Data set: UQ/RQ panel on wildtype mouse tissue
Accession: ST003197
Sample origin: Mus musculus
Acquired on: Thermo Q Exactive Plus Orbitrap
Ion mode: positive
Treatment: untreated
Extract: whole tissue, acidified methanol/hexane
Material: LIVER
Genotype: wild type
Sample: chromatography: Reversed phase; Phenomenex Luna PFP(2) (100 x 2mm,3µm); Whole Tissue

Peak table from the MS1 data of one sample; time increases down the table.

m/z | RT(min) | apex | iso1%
601.534 | 5.01 | 2.4e4 | -
659.528 | 5.01 | 2.2e4 | -
683.429 | 5.01 | 1.8e4 | 51
772.614 | 5.01 | 1.7e4 | -
904.674 | 5.01 | 1.6e4 | -
924.766 | 5.02 | 3.7e4 | -
813.598 | 5.02 | 3.7e4 | -
617.594 | 5.02 | 3.6e4 | -
879.624 | 5.02 | 3.5e4 | -
787.584 | 5.02 | 3.4e4 | -
839.673 | 5.02 | 3.4e4 | 58
855.641 | 5.02 | 3.3e4 | 73
899.729 | 5.02 | 3.3e4 | -
903.639 | 5.02 | 3.0e4 | -
770.562 | 5.02 | 2.8e4 | -
872.766 | 5.02 | 2.8e4 | -
799.579 | 5.02 | 2.8e4 | -
947.667 | 5.02 | 2.5e4 | -
713.436 | 5.02 | 2.4e4 | -
967.710 | 5.02 | 2.1e4 | -
952.723 | 5.02 | 2.0e4 | -
880.648 | 5.02 | 1.9e4 | -
767.523 | 5.02 | 1.9e4 | -
969.720 | 5.02 | 1.8e4 | -
647.562 | 5.02 | 1.7e4 | -
977.723 | 5.02 | 1.7e4 | -
766.653 | 5.02 | 1.5e4 | -
674.631 | 5.03 | 3.4e4 | 37
761.585 | 5.03 | 2.1e4 | -
614.479 | 5.03 | 1.9e4 | 83
669.422 | 5.04 | 3.6e4 | 43
771.600 | 5.04 | 3.1e4 | -
702.534 | 5.04 | 1.7e4 | -
834.755 | 5.04 | 1.7e4 | -
743.525 | 5.05 | 3.9e4 | -
929.668 | 5.05 | 3.3e4 | 70
621.435 | 5.05 | 3.1e4 | -
679.479 | 5.05 | 2.9e4 | -
644.493 | 5.05 | 2.6e4 | -
950.693 | 5.05 | 2.4e4 | -
705.548 | 5.05 | 2.3e4 | -
649.452 | 5.05 | 2.3e4 | -
954.738 | 5.05 | 2.0e4 | -
775.583 | 5.05 | 1.9e4 | -
704.533 | 5.05 | 1.8e4 | -
687.596 | 5.05 | 1.6e4 | -
732.680 | 5.05 | 1.6e4 | 55
753.543 | 5.06 | 2.3e4 | -
835.582 | 5.06 | 2.2e4 | -
672.517 | 5.06 | 2.0e4 | -
810.555 | 5.06 | 1.9e4 | -
691.491 | 5.06 | 1.7e4 | -
802.606 | 5.06 | 1.5e4 | -
926.706 | 5.07 | 2.7e4 | -
616.467 | 5.07 | 2.5e4 | -
664.670 | 5.07 | 2.2e4 | 44
767.533 | 5.07 | 1.8e4 | -
837.609 | 5.08 | 2.1e4 | -
887.682 | 5.09 | 3.3e4 | -
725.535 | 5.09 | 2.3e4 | -
858.676 | 5.09 | 2.2e4 | -
946.722 | 5.09 | 1.7e4 | -
727.466 | 5.09 | 1.7e4 | -
957.722 | 5.09 | 1.5e4 | -
983.278 | 5.10 | 2.5e4 | -
723.505 | 5.10 | 1.9e4 | -
724.529 | 5.10 | 1.9e4 | -
731.571 | 5.10 | 1.7e4 | -
827.601 | 5.10 | 1.7e4 | -
748.553 | 5.10 | 1.6e4 | -
856.676 | 5.10 | 1.5e4 | -
645.446 | 5.11 | 3.0e4 | -
843.717 | 5.11 | 2.3e4 | -
971.710 | 5.14 | 3.8e4 | 73
859.669 | 5.14 | 1.7e4 | -
635.558 | 5.14 | 1.6e4 | -
749.548 | 5.15 | 3.8e4 | -
728.572 | 5.15 | 2.4e4 | -
751.540 | 5.15 | 2.2e4 | -
632.642 | 5.16 | 3.2e4 | -
727.571 | 5.16 | 3.1e4 | -
688.646 | 5.16 | 1.9e4 | 57
879.746 | 5.16 | 1.6e4 | -
987.679 | 5.17 | 3.7e4 | 83
673.482 | 5.17 | 3.1e4 | -
924.774 | 5.17 | 3.0e4 | -
942.736 | 5.17 | 2.8e4 | -
631.486 | 5.17 | 2.7e4 | -
899.746 | 5.17 | 2.5e4 | -
842.699 | 5.17 | 2.4e4 | -
811.561 | 5.17 | 2.3e4 | -
928.720 | 5.17 | 2.3e4 | -
872.772 | 5.17 | 2.2e4 | -
688.523 | 5.17 | 2.2e4 | -
757.564 | 5.17 | 2.1e4 | -
765.521 | 5.17 | 2.1e4 | -
787.583 | 5.17 | 2.0e4 | -
643.440 | 5.17 | 1.8e4 | -
829.620 | 5.17 | 1.6e4 | -
656.491 | 5.17 | 1.6e4 | -
630.483 | 5.17 | 1.6e4 | -
924.758 | 5.18 | 3.2e4 | -
760.581 | 5.18 | 2.8e4 | -
703.414 | 5.18 | 2.7e4 | -
668.646 | 5.18 | 1.9e4 | 48
601.531 | 5.18 | 1.9e4 | -
963.703 | 5.18 | 1.8e4 | -
950.672 | 5.18 | 1.7e4 | -
739.494 | 5.18 | 1.6e4 | -
819.592 | 5.18 | 1.5e4 | -
888.780 | 5.19 | 2.5e4 | -
756.552 | 5.19 | 2.0e4 | -
809.573 | 5.21 | 2.1e4 | -
969.728 | 5.21 | 1.5e4 | -
648.473 | 5.22 | 1.8e4 | -
879.627 | 5.24 | 3.2e4 | -
855.631 | 5.24 | 2.6e4 | -
903.646 | 5.24 | 2.6e4 | -
839.665 | 5.24 | 2.5e4 | -
771.574 | 5.24 | 2.0e4 | -
970.749 | 5.24 | 1.7e4 | -
753.519 | 5.24 | 1.6e4 | -
947.699 | 5.26 | 3.3e4 | -
916.712 | 5.26 | 3.3e4 | -
672.532 | 5.26 | 2.4e4 | -
688.530 | 5.26 | 2.2e4 | -
659.513 | 5.26 | 2.0e4 | -
813.600 | 5.26 | 1.9e4 | -
644.621 | 5.27 | 2.3e4 | 44
624.633 | 5.27 | 2.3e4 | 39
863.639 | 5.27 | 2.0e4 | -
639.407 | 5.27 | 1.7e4 | -
776.572 | 5.27 | 1.5e4 | -
610.619 | 5.28 | 3.9e4 | -
930.689 | 5.28 | 1.6e4 | -
770.561 | 5.29 | 2.5e4 | -
658.615 | 5.29 | 2.3e4 | 60
801.590 | 5.29 | 1.9e4 | -
601.523 | 5.29 | 1.7e4 | -
839.673 | 5.30 | 2.9e4 | 80
787.591 | 5.30 | 2.6e4 | -
619.433 | 5.30 | 2.2e4 | -
950.683 | 5.30 | 2.2e4 | -
729.531 | 5.30 | 2.1e4 | -
614.490 | 5.30 | 2.0e4 | -
660.499 | 5.30 | 1.8e4 | -
600.610 | 5.30 | 1.8e4 | -
810.567 | 5.30 | 1.7e4 | -
756.561 | 5.30 | 1.7e4 | -
858.667 | 5.30 | 1.6e4 | -
825.586 | 5.30 | 1.5e4 | -
890.652 | 5.31 | 2.1e4 | -
688.520 | 5.31 | 1.8e4 | -
666.683 | 5.32 | 2.3e4 | -
710.513 | 5.32 | 1.7e4 | -
808.577 | 5.33 | 2.8e4 | -
677.478 | 5.33 | 2.0e4 | -
730.556 | 5.33 | 2.0e4 | -
674.497 | 5.33 | 1.7e4 | -
658.506 | 5.34 | 2.6e4 | -
872.760 | 5.34 | 2.4e4 | -
703.401 | 5.34 | 2.4e4 | -
801.597 | 5.34 | 2.3e4 | -
709.128 | 5.34 | 2.1e4 | -
901.673 | 5.34 | 2.1e4 | -
635.458 | 5.34 | 1.9e4 | -
653.475 | 5.34 | 1.8e4 | -
888.767 | 5.34 | 1.8e4 | -
731.550 | 5.34 | 1.7e4 | -
788.622 | 5.34 | 1.6e4 | -
611.612 | 5.34 | 1.6e4 | -
916.695 | 5.35 | 2.9e4 | -
879.649 | 5.35 | 2.7e4 | -
632.557 | 5.35 | 2.5e4 | -
732.551 | 5.35 | 2.4e4 | -
687.444 | 5.35 | 2.3e4 | -
750.525 | 5.35 | 2.2e4 | -
843.723 | 5.35 | 2.2e4 | -
713.435 | 5.35 | 2.1e4 | -
649.446 | 5.35 | 2.1e4 | 50
861.631 | 5.35 | 1.5e4 | -
648.476 | 5.36 | 1.9e4 | -
614.485 | 5.38 | 1.9e4 | -
799.571 | 5.39 | 2.2e4 | 69
858.677 | 5.39 | 1.8e4 | -
901.698 | 5.39 | 1.7e4 | -
796.543 | 5.39 | 1.6e4 | -
964.698 | 5.39 | 1.5e4 | -
859.668 | 5.39 | 1.5e4 | -
887.696 | 5.40 | 3.6e4 | -
645.449 | 5.40 | 2.9e4 | 52
926.695 | 5.40 | 2.7e4 | -
600.469 | 5.40 | 2.6e4 | -
843.713 | 5.40 | 2.3e4 | -
855.641 | 5.40 | 2.3e4 | -
635.654 | 5.40 | 2.2e4 | -
757.573 | 5.40 | 2.1e4 | -
773.569 | 5.40 | 1.9e4 | -
791.549 | 5.40 | 1.7e4 | -
948.713 | 5.40 | 1.5e4 | -
660.495 | 5.41 | 1.5e4 | -
635.450 | 5.42 | 1.7e4 | -
973.730 | 5.44 | 3.2e4 | -
999.747 | 5.44 | 1.8e4 | -
677.482 | 5.44 | 1.8e4 | -
926.710 | 5.45 | 2.7e4 | -
743.546 | 5.45 | 2.6e4 | -
872.763 | 5.45 | 2.3e4 | -
672.517 | 5.45 | 2.1e4 | -
947.691 | 5.45 | 1.7e4 | -
955.711 | 5.45 | 1.7e4 | 50
972.764 | 5.45 | 1.6e4 | -
605.419 | 5.45 | 1.6e4 | -
874.783 | 5.45 | 1.5e4 | -
783.573 | 5.46 | 3.4e4 | -
672.628 | 5.46 | 3.3e4 | 43
737.550 | 5.46 | 3.2e4 | -
744.556 | 5.46 | 3.0e4 | -
669.417 | 5.46 | 3.0e4 | -
745.548 | 5.46 | 2.6e4 | 70
835.601 | 5.46 | 2.2e4 | -
813.609 | 5.46 | 1.9e4 | -
732.550 | 5.46 | 1.9e4 | -
828.560 | 5.46 | 1.8e4 | -
771.578 | 5.46 | 1.7e4 | -
756.556 | 5.46 | 1.7e4 | -
766.527 | 5.47 | 3.1e4 | -
754.563 | 5.47 | 2.0e4 | -
687.437 | 5.47 | 2.0e4 | -
631.478 | 5.47 | 1.8e4 | -
774.579 | 5.48 | 1.7e4 | -
977.727 | 5.48 | 1.5e4 | -
968.701 | 5.50 | 1.8e4 | -
792.579 | 5.50 | 1.6e4 | -
648.496 | 5.50 | 1.6e4 | -
972.784 | 5.54 | 2.2e4 | -
739.505 | 5.54 | 2.0e4 | -
750.515 | 5.54 | 1.9e4 | -
730.561 | 5.54 | 1.8e4 | -
864.651 | 5.54 | 1.7e4 | -
660.504 | 5.54 | 1.5e4 | -
710.514 | 5.54 | 1.5e4 | -
764.520 | 5.55 | 2.9e4 | -
926.697 | 5.56 | 2.4e4 | -
713.443 | 5.56 | 2.3e4 | -
760.596 | 5.56 | 2.2e4 | -
675.510 | 5.56 | 2.0e4 | -
703.398 | 5.56 | 2.0e4 | -
814.659 | 5.56 | 2.0e4 | -
732.557 | 5.56 | 1.8e4 | -
955.726 | 5.56 | 1.7e4 | 68
761.585 | 5.56 | 1.7e4 | -
788.634 | 5.56 | 1.6e4 | -
903.637 | 5.57 | 2.3e4 | -
786.602 | 5.57 | 2.3e4 | -
718.431 | 5.57 | 2.2e4 | -
642.514 | 5.57 | 1.9e4 | -
604.618 | 5.57 | 1.6e4 | -
771.596 | 5.57 | 1.6e4 | -
746.567 | 5.57 | 1.5e4 | -
817.610 | 5.58 | 3.8e4 | 63
855.635 | 5.58 | 2.9e4 | -
716.425 | 5.58 | 2.1e4 | -
810.567 | 5.58 | 2.1e4 | -
765.528 | 5.58 | 1.6e4 | -
859.685 | 5.58 | 1.6e4 | -
890.650 | 5.59 | 2.5e4 | -
842.552 | 5.59 | 2.5e4 | -
621.441 | 5.59 | 2.3e4 | -
824.586 | 5.59 | 1.8e4 | -
653.478 | 5.59 | 1.5e4 | 58
644.503 | 5.60 | 2.7e4 | -
996.805 | 5.61 | 1.6e4 | 74
687.442 | 5.62 | 2.0e4 | -
632.488 | 5.62 | 1.7e4 | -
991.712 | 5.63 | 3.4e4 | 64
970.790 | 5.63 | 3.4e4 | 79
744.560 | 5.63 | 2.8e4 | -
645.456 | 5.63 | 2.8e4 | -
658.513 | 5.63 | 2.6e4 | -
975.743 | 5.63 | 2.2e4 | 76
842.716 | 5.63 | 2.2e4 | -
771.568 | 5.63 | 1.9e4 | -
873.697 | 5.63 | 1.6e4 | -
722.503 | 5.64 | 3.5e4 | -
635.458 | 5.64 | 1.8e4 | -
750.515 | 5.64 | 1.8e4 | -
660.500 | 5.64 | 1.6e4 | -
950.693 | 5.65 | 2.2e4 | -
969.721 | 5.65 | 1.7e4 | -
664.650 | 5.68 | 2.3e4 | -
672.517 | 5.68 | 1.9e4 | -
646.645 | 5.68 | 1.8e4 | 56
949.695 | 5.69 | 3.4e4 | -
879.649 | 5.69 | 3.4e4 | -
872.756 | 5.69 | 3.1e4 | -
903.642 | 5.69 | 2.7e4 | -
770.570 | 5.69 | 2.5e4 | -
675.501 | 5.69 | 2.4e4 | -
773.569 | 5.69 | 2.4e4 | -
771.582 | 5.69 | 2.1e4 | -
703.416 | 5.69 | 2.1e4 | -
767.533 | 5.69 | 2.1e4 | -
954.714 | 5.69 | 2.1e4 | -
630.483 | 5.69 | 2.0e4 | -
659.529 | 5.69 | 2.0e4 | -
930.677 | 5.69 | 2.0e4 | -
642.516 | 5.69 | 1.9e4 | -
959.708 | 5.69 | 1.9e4 | -
963.719 | 5.69 | 1.9e4 | -
859.668 | 5.69 | 1.8e4 | -
704.521 | 5.69 | 1.7e4 | -
627.464 | 5.69 | 1.7e4 | -
880.753 | 5.69 | 1.5e4 | -
864.639 | 5.70 | 2.0e4 | -
969.736 | 5.70 | 1.7e4 | -
842.573 | 5.70 | 1.6e4 | -
901.671 | 5.72 | 1.9e4 | -
665.580 | 5.72 | 1.8e4 | -
828.556 | 5.72 | 1.6e4 | -
731.550 | 5.73 | 1.6e4 | -
940.744 | 5.74 | 3.6e4 | -
673.489 | 5.74 | 3.5e4 | -
879.624 | 5.74 | 3.4e4 | -
645.448 | 5.74 | 3.4e4 | -
929.668 | 5.74 | 3.3e4 | -
769.557 | 5.74 | 3.1e4 | -
811.582 | 5.74 | 3.1e4 | -
631.478 | 5.74 | 2.9e4 | -
809.575 | 5.74 | 2.7e4 | -
757.577 | 5.74 | 2.7e4 | -
827.603 | 5.74 | 2.6e4 | -
787.596 | 5.74 | 2.6e4 | -
799.566 | 5.74 | 2.5e4 | -
945.732 | 5.74 | 2.5e4 | -
858.669 | 5.74 | 2.5e4 | -
687.442 | 5.74 | 2.5e4 | -
801.597 | 5.74 | 2.5e4 | 67
813.597 | 5.74 | 2.4e4 | -
837.605 | 5.74 | 2.3e4 | -
843.725 | 5.74 | 2.3e4 | -
649.439 | 5.74 | 2.3e4 | -
775.579 | 5.74 | 2.3e4 | -
900.694 | 5.74 | 2.3e4 | -
630.784 | 5.74 | 2.2e4 | -
819.596 | 5.74 | 2.1e4 | -
605.407 | 5.74 | 2.1e4 | -
795.592 | 5.74 | 2.1e4 | -
632.480 | 5.74 | 2.1e4 | -
677.474 | 5.74 | 2.0e4 | -
853.607 | 5.74 | 2.0e4 | -
635.456 | 5.74 | 2.0e4 | -
961.711 | 5.74 | 2.0e4 | -
729.421 | 5.74 | 1.9e4 | -
755.564 | 5.74 | 1.9e4 | 77
993.723 | 5.74 | 1.7e4 | -
808.576 | 5.75 | 2.6e4 | -
944.720 | 5.75 | 2.5e4 | -
949.671 | 5.75 | 2.2e4 | -
739.507 | 5.75 | 2.1e4 | -
610.606 | 5.76 | 3.2e4 | 53
906.666 | 5.76 | 3.2e4 | -
760.593 | 5.76 | 2.3e4 | -
793.578 | 5.76 | 2.3e4 | -
903.669 | 5.76 | 2.2e4 | -
745.559 | 5.76 | 2.2e4 | -
751.523 | 5.76 | 1.6e4 | -
790.536 | 5.78 | 1.6e4 | -
811.566 | 5.80 | 2.2e4 | -
672.533 | 5.80 | 1.6e4 | -
645.455 | 5.81 | 2.5e4 | -
801.602 | 5.81 | 2.1e4 | -
842.702 | 5.81 | 2.0e4 | -
786.613 | 5.81 | 1.9e4 | -
674.500 | 5.81 | 1.8e4 | -
971.722 | 5.82 | 1.9e4 | -
994.727 | 5.82 | 1.8e4 | -
602.521 | 5.82 | 1.7e4 | -
810.557 | 5.82 | 1.6e4 | -
799.575 | 5.83 | 2.6e4 | -
787.593 | 5.83 | 2.3e4 | -
659.529 | 5.83 | 2.3e4 | -
771.588 | 5.83 | 2.1e4 | -
965.714 | 5.83 | 2.0e4 | 48
619.427 | 5.83 | 2.0e4 | -
837.591 | 5.83 | 1.9e4 | -
656.506 | 5.83 | 1.8e4 | -
603.448 | 5.83 | 1.7e4 | -
693.473 | 5.83 | 1.7e4 | -
747.547 | 5.83 | 1.6e4 | -
856.664 | 5.83 | 1.6e4 | -
670.424 | 5.83 | 1.6e4 | -
983.675 | 5.85 | 2.0e4 | 64
605.418 | 5.85 | 1.5e4 | -
970.721 | 5.86 | 3.6e4 | -
903.761 | 5.86 | 3.2e4 | -
993.718 | 5.86 | 2.9e4 | -
793.581 | 5.86 | 2.2e4 | -
837.605 | 5.86 | 2.0e4 | -
675.501 | 5.86 | 2.0e4 | -
